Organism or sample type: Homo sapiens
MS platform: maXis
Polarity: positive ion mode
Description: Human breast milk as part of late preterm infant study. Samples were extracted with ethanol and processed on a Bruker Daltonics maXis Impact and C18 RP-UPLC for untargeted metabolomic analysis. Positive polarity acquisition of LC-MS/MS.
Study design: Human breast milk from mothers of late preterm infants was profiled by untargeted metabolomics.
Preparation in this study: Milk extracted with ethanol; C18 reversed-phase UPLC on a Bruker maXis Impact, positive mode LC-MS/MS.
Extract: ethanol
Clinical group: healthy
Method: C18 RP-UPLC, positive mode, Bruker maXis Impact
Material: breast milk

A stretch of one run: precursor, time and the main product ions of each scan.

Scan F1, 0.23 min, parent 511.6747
mz,intensity
365.105,999
366.107,171
331.099,57
367.111,43
347.096,38

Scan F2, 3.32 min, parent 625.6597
mz,intensity
622.029,999
623.032,640
540.007,156
624.033,135
477.988,58
455.985,51
558.015,51
541.009,50
413.973,35
475.996,35
393.970,33
415.970,32

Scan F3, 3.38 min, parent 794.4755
mz,intensity
471.257,999
794.477,832
226.118,235
472.258,230
354.177,173
211.144,131
246.145,101
198.124,94
183.151,80
454.228,77
228.131,59
549.337,56
229.119,52
584.349,50
374.203,49
421.286,48
339.201,38
455.236,36

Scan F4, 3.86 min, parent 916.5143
mz,intensity
345.176,999
226.118,317
346.181,170
328.148,94
780.429,87
555.312,79
697.370,67
436.252,65
327.162,60
248.123,58
198.124,58
227.122,52
231.097,46
355.234,45
183.147,37
598.298,37
333.063,34
101.071,33

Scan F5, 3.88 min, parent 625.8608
mz,intensity
623.032,999
622.029,448
624.034,213
541.009,97
540.004,71
477.988,48
558.018,39
478.988,32
393.970,32
559.024,30

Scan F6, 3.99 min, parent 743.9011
mz,intensity
268.128,999
286.139,739
185.091,304
582.359,289
244.164,278
371.228,256
399.223,245
381.216,233
507.224,227
226.119,225
157.097,221
743.906,185
287.145,178
732.337,157
583.360,141
339.200,130
353.212,113
199.108,111

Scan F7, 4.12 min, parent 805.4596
mz,intensity
244.127,999
226.119,170
354.181,165
369.196,153
504.247,147
300.167,143
147.074,141
141.100,138
387.209,128
468.260,119
552.314,115
453.246,90
272.172,83
233.127,81
245.131,80
603.309,75
505.246,73
226.153,67

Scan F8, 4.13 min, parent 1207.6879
mz,intensity
244.128,999
504.248,759
505.243,163
1207.684,149
354.178,100
603.308,98
468.264,94
906.026,80
369.192,76
955.559,71
956.056,67
387.205,65
245.134,63
436.207,61
604.314,56
907.024,53
233.126,49

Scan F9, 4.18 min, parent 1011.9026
mz,intensity
687.381,999
687.884,673
600.316,559
688.384,334
436.254,253
226.117,239
511.284,195
773.923,173
624.368,164
244.167,150
501.248,141
773.428,140
373.193,134
469.275,134
327.164,132
323.171,128
601.314,114
905.490,109

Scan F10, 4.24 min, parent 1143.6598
mz,intensity
376.185,999
261.122,561
233.128,392
1143.659,314
377.186,203
552.312,197
475.254,191
956.077,176
354.174,173
906.034,167
468.262,151
226.117,142
906.536,141
279.137,139
262.122,135
955.566,132
956.575,127
453.242,122

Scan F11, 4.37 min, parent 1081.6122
mz,intensity
425.749,999
426.244,654
482.291,627
572.330,561
390.230,411
538.833,410
455.272,366
482.793,357
862.482,343
169.133,308
280.166,304
785.447,303
572.830,297
784.945,266
539.334,257
136.075,254
197.129,246
298.174,234

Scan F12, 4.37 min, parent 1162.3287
mz,intensity
687.383,999
687.883,742
511.288,475
226.118,395
1051.598,381
688.385,306
624.371,257
327.166,234
999.066,203
999.565,203
1052.604,200
469.280,196
244.165,160
436.253,153
309.156,143
697.379,134
1000.071,130
440.252,130

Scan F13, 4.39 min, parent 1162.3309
mz,intensity
687.383,999
687.882,653
511.288,470
1051.599,460
226.117,337
688.389,318
327.166,304
624.371,280
440.248,253
469.276,240
1052.605,191
999.068,188
244.164,186
999.569,183
309.156,180
436.257,177
422.240,151
512.294,146

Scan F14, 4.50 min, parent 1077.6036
mz,intensity
572.330,999
572.831,703
280.165,689
438.246,673
862.480,668
417.234,626
426.233,608
784.939,539
785.443,486
205.117,476
298.176,464
136.074,453
473.777,441
448.230,427
772.430,384
729.404,382
197.128,373
415.254,350

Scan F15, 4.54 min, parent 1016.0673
mz,intensity
325.188,999
396.224,927
169.133,813
143.116,780
197.128,775
572.329,606
572.833,505
205.117,494
280.164,463
268.163,459
862.482,446
973.292,441
509.312,433
622.393,389
171.111,386
426.233,376
136.074,341
282.180,325

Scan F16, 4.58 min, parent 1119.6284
mz,intensity
341.182,999
226.118,554
342.185,256
1051.597,155
905.480,146
887.483,134
511.288,119
440.247,117
327.167,115
624.369,112
906.488,108
309.158,106
227.121,106
323.171,99
533.307,99
888.481,91
1052.605,90
436.254,87

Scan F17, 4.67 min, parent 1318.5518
mz,intensity
1143.650,999
468.263,803
785.448,800
354.177,599
453.248,585
862.479,580
572.330,556
369.191,555
906.532,545
784.944,516
426.234,495
1144.662,471
226.117,453
955.565,450
300.170,448
552.312,420
387.200,391
956.069,375

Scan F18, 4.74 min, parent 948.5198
mz,intensity
268.128,999
286.138,977
381.212,567
948.523,508
399.222,499
507.222,339
326.206,326
371.228,311
185.091,308
211.142,300
183.148,210
110.070,190
226.118,182
157.097,151
245.126,149
269.129,145
353.218,134
382.217,130

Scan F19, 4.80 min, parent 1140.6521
mz,intensity
226.118,999
624.371,634
1051.596,534
511.287,484
436.255,441
183.148,425
323.172,421
572.329,348
1052.603,345
327.165,303
862.480,287
355.232,285
354.177,276
697.374,247
211.144,241
453.245,233
572.828,201
440.248,197

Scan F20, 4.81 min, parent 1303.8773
mz,intensity
226.117,999
624.372,825
1051.600,788
511.287,786
1052.599,476
1143.652,460
327.166,442
436.255,409
355.232,408
183.147,344
625.372,336
784.947,328
1144.655,320
440.249,311
323.171,298
572.332,296
697.371,295
862.481,292

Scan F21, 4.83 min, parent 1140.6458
mz,intensity
226.117,999
511.289,619
624.372,554
1051.597,509
323.171,440
355.234,440
327.165,415
436.253,392
354.176,389
183.147,362
1052.602,307
572.329,304
862.482,288
697.373,281
211.144,252
426.235,233
784.948,220
572.830,216

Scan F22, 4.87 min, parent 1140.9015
mz,intensity
226.118,999
183.147,572
624.371,559
1051.599,457
511.288,414
323.169,386
327.165,381
436.257,317
355.233,302
572.330,285
354.178,280
1052.603,268
211.146,265
697.372,209
862.479,209
572.832,205
785.447,196
426.235,194

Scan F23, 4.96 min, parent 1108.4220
mz,intensity
345.175,999
226.118,419
436.252,277
346.180,249
780.424,177
555.310,168
183.147,107
211.146,98
470.246,93
248.125,90
323.172,90
328.152,87
640.375,85
598.309,79
327.168,75
437.255,75
781.435,67
556.318,59

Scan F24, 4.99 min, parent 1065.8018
mz,intensity
345.177,999
226.118,571
436.255,378
346.180,171
183.148,159
780.427,154
211.145,135
437.256,135
323.171,105
408.262,102
198.123,91
248.123,85
470.246,82
598.302,80
328.155,74
231.115,73
697.369,72
781.430,68

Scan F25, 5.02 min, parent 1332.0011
mz,intensity
345.177,999
780.426,289
226.119,258
436.253,215
555.312,165
346.179,157
781.427,106
437.257,65
328.151,59
408.259,57
755.451,49
310.215,46
556.315,46
183.147,38
327.167,38
879.495,37
323.174,37
697.369,37

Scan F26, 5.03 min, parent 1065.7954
mz,intensity
345.176,999
226.118,663
436.255,446
183.148,230
211.144,159
346.177,150
780.423,142
437.259,138
323.169,136
551.319,123
555.313,113
598.302,112
408.260,112
328.158,107
198.122,105
470.243,95
203.120,93
697.372,83

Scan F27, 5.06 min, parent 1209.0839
mz,intensity
438.234,999
439.238,260
226.118,228
323.171,201
436.256,125
624.371,118
1059.620,110
511.286,107
341.181,95
598.302,83
440.246,76
1060.622,60
310.211,59
211.143,58
327.167,56
470.244,46
438.310,46
203.119,45

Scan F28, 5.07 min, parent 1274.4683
mz,intensity
551.319,999
436.254,949
226.118,536
326.207,401
211.144,322
552.324,255
183.148,248
437.258,205
323.170,155
540.322,149
438.308,119
310.213,108
339.203,102
755.450,100
408.264,99
203.121,96
427.238,93
231.114,92

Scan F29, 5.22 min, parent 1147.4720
mz,intensity
226.118,999
203.121,789
436.255,567
183.149,510
211.144,395
624.373,387
323.172,359
155.117,355
231.115,354
598.303,344
327.167,321
1143.658,316
511.288,293
470.243,292
1059.629,288
697.370,257
197.127,238
1066.632,235

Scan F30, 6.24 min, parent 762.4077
mz,intensity
516.308,999
517.311,391
152.070,288
546.325,214
184.071,162
122.058,151
220.036,141
188.089,113
518.322,97
564.336,94
438.293,83
276.067,77
565.333,76
134.062,67
547.325,62
498.303,53
170.085,52

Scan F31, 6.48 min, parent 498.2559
mz,intensity
184.073,999
496.340,277
104.106,221
313.271,76
185.077,74
124.999,60
478.327,38

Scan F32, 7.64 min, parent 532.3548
mz,intensity
375.171,999
431.238,317
487.299,266
319.108,248
376.174,223
532.356,130
432.239,90
488.305,77
432.200,46

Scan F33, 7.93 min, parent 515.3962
mz,intensity
350.258,999
231.142,743
350.759,515
387.239,302
223.047,265
331.213,253
313.203,209
351.263,165
131.001,111
295.197,111
112.027,97
388.248,90
149.009,83
405.247,74
332.221,63
240.143,47
406.256,46
85.098,45

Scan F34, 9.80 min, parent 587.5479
mz,intensity
587.549,999
558.014,63

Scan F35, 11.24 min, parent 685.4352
mz,intensity
685.436,999
685.330,39

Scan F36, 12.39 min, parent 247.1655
mz,intensity
159.968,999
141.957,979
113.963,586
131.973,308
97.968,146
158.961,140
182.984,129
149.939,128
186.956,118
160.968,117
131.928,114
172.956,95
192.978,93
177.978,81
176.971,81
128.950,79
140.950,76
142.960,75
